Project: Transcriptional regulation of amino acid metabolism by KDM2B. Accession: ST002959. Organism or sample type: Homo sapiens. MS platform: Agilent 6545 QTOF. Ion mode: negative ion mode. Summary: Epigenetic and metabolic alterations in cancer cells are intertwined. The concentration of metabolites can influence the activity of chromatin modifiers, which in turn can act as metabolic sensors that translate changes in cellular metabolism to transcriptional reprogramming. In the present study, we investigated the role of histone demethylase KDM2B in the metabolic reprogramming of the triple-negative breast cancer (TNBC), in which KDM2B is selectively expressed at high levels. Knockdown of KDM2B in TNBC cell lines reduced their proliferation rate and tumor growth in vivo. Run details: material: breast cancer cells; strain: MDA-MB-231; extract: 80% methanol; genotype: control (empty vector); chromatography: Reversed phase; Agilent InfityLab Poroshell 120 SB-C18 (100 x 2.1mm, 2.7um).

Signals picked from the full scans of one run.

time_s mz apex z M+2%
106 338.988 8.5e4 - -
106 185.056 6.4e4 - -
106 286.934 4.8e4 - -
106 381.030 4.7e4 - -
106 264.952 4.3e4 - -
107 213.001 2.8e5 - -
107 216.019 2.0e5 - -
107 368.963 9.3e4 - -
107 261.023 8.1e4 - -
107 328.919 7.9e4 - -
107 306.937 7.9e4 - -
107 448.992 7.4e4 - -
107 293.033 7.2e4 - -
107 342.076 7.1e4 - -
107 330.916 6.4e4 - -
107 628.057 6.3e4 - -
107 124.006 6.0e4 - -
107 390.945 6.0e4 - -
107 88.002 5.5e4 - -
107 308.934 5.5e4 - -
107 318.131 4.1e4 - -
107 282.958 4.0e4 - -
108 280.989 2.5e5 - -
108 347.110 1.4e5 - -
108 585.929 8.3e4 - -
108 291.053 8.1e4 - -
108 228.064 7.0e4 - -
108 424.959 6.9e4 - -
108 289.936 6.8e4 - -
108 150.886 6.6e4 - -
108 319.115 5.5e4 - -
108 463.999 5.0e4 - -
108 348.976 4.8e4 - -
108 549.953 4.8e4 - -
109 142.995 3.0e5 - -
109 529.123 3.0e5 1 -
109 551.105 6.9e4 - -
109 576.910 6.9e4 - -
109 503.959 6.7e4 - -
109 152.882 5.7e4 - -
109 625.947 5.5e4 - -
109 234.894 4.5e4 - -
109 603.965 4.5e4 - -
109 317.079 4.0e4 - -
109 302.099 3.4e5 - -
109 164.956 2.9e5 - -
109 289.067 2.4e5 - -
109 243.062 1.8e5 - -
109 295.096 1.8e5 1 -
109 434.134 1.3e5 1 -
109 198.917 1.0e5 - -
109 604.905 9.5e4 1 -
109 231.098 8.5e4 - -
109 170.943 4.9e4 - -
109 232.944 4.2e4 - -
109 558.900 4.0e4 - -
109 238.931 4.0e4 - -
110 162.838 2.2e5 - -
110 160.841 2.0e5 - -
110 180.972 1.2e5 - -
110 660.156 7.0e4 1 -
110 682.139 4.8e4 - -
110 104.034 4.5e4 - -
110 594.878 3.9e4 - -
111 204.042 3.1e5 - -
111 150.055 1.6e5 - -
111 206.040 1.1e5 - -
111 755.076 1.0e5 1 -
111 235.926 9.8e4 - -
111 213.888 9.5e4 - -
111 427.025 4.1e4 - -
111 526.089 2.8e5 1 44
111 500.119 2.4e5 1 -
111 566.107 2.3e5 1 -
111 548.072 1.7e5 1 35
111 348.047 1.4e5 - -
111 232.082 9.5e4 - -
111 558.098 9.1e4 - -
111 504.108 8.7e4 1 -
111 215.886 7.4e4 - -
111 588.092 6.7e4 - -
111 610.071 5.2e4 - -
111 207.931 4.8e4 - -
111 205.839 4.7e4 - -
111 937.269 4.7e4 - -
112 358.076 1.0e5 - -
112 131.034 7.0e4 - -
112 164.835 6.1e4 - -
112 154.061 4.6e4 - -
112 136.908 4.1e4 - -
112 326.065 3.7e4 - -
113 350.044 4.1e4 - -
114 310.096 1.5e5 - -
114 243.952 8.9e4 - -
114 388.066 7.2e4 - -
114 188.092 3.6e5 - -
114 204.033 1.7e5 - -
114 619.154 1.5e5 1 -
114 240.049 1.5e5 - -
114 379.101 1.3e5 - -
114 543.966 1.2e5 - -
114 288.120 1.1e5 - -
114 98.948 1.0e5 - -
114 200.056 8.6e4 - -
114 342.044 7.7e4 - -
114 291.877 7.2e4 - -
114 245.949 5.5e4 - -
114 184.985 5.3e4 - -
114 421.104 4.8e4 - -
114 438.119 4.6e4 - -
114 394.976 4.6e4 - -
114 305.953 3.8e4 - -
115 337.019 3.3e5 - -
115 347.047 2.4e5 - -
115 176.036 2.3e5 - -
115 441.113 1.9e5 - -
115 286.882 9.3e4 - -
115 330.061 9.1e4 - -
115 657.014 9.1e4 - -
115 542.046 8.1e4 - -
115 115.039 7.6e4 - -
115 218.066 7.5e4 - -
115 641.137 7.2e4 - -
115 144.034 7.1e4 - -
115 357.002 7.1e4 - -
115 457.101 6.1e4 - -
115 178.015 5.4e4 - -
115 678.995 4.2e4 - -
115 593.042 3.7e4 - -
115 172.041 3.7e4 - -
116 207.031 1.1e5 - -
116 242.028 8.7e4 - -
116 687.943 7.5e4 - -
116 446.059 6.7e4 - -
116 163.005 6.5e4 - -
116 554.124 6.4e4 - -
116 419.131 6.2e4 - -
116 292.093 5.9e4 - -
116 439.032 5.0e4 - -
116 268.963 4.6e4 - -
116 381.942 4.0e4 - -
116 295.034 3.0e5 1 -
116 245.078 1.7e5 1 -
116 126.019 1.6e5 - -
116 231.030 1.5e5 - -
116 581.109 1.3e5 - -
116 440.039 1.2e5 - -
116 399.018 1.0e5 - -
116 263.071 1.0e5 - -
116 213.012 9.3e4 - -
116 488.044 8.7e4 - -
116 377.037 7.0e4 - -
116 341.030 5.6e4 - -
116 82.028 4.9e4 - -
116 577.048 4.2e4 - -
116 352.992 4.1e4 - -
117 201.801 2.0e5 - -
117 339.015 1.2e5 - -
117 193.815 1.1e5 - -
117 201.967 1.0e5 - -
117 253.908 9.9e4 - -
117 211.996 7.8e4 - -
117 617.076 5.0e4 - -
117 217.931 5.0e4 - -
117 220.064 4.2e4 - -
117 167.055 4.1e4 - -
117 355.995 3.9e4 - -
118 186.996 1.5e5 - -
118 137.034 1.2e5 - -
118 466.051 1.1e5 - -
118 595.095 1.0e5 - -
118 227.960 8.7e4 - -
118 435.119 7.2e4 - -
118 190.001 5.3e4 - -
118 234.060 4.1e4 - -
118 294.868 3.9e4 - -
118 292.871 3.5e5 - -
118 520.065 9.6e4 - -
118 273.966 8.4e4 - -
118 460.044 7.1e4 - -
118 255.905 4.5e4 - -
119 264.010 1.5e5 - -
119 311.086 1.0e5 - -
119 198.807 4.9e4 - -
119 102.018 4.4e4 - -
119 275.089 7.8e4 - -
120 92.926 3.1e5 - -
120 321.076 2.7e5 1 -
120 116.034 2.0e5 - -
120 154.927 1.7e5 - -
120 157.011 1.3e5 - -
120 218.020 7.1e4 - -
120 198.917 4.8e4 - -
121 400.079 2.8e5 - -
121 258.182 1.7e5 - -
121 164.956 1.3e5 - -
121 100.007 1.1e5 - -
121 225.897 3.6e4 - -
122 244.046 1.5e5 - -
122 207.050 8.8e4 - -
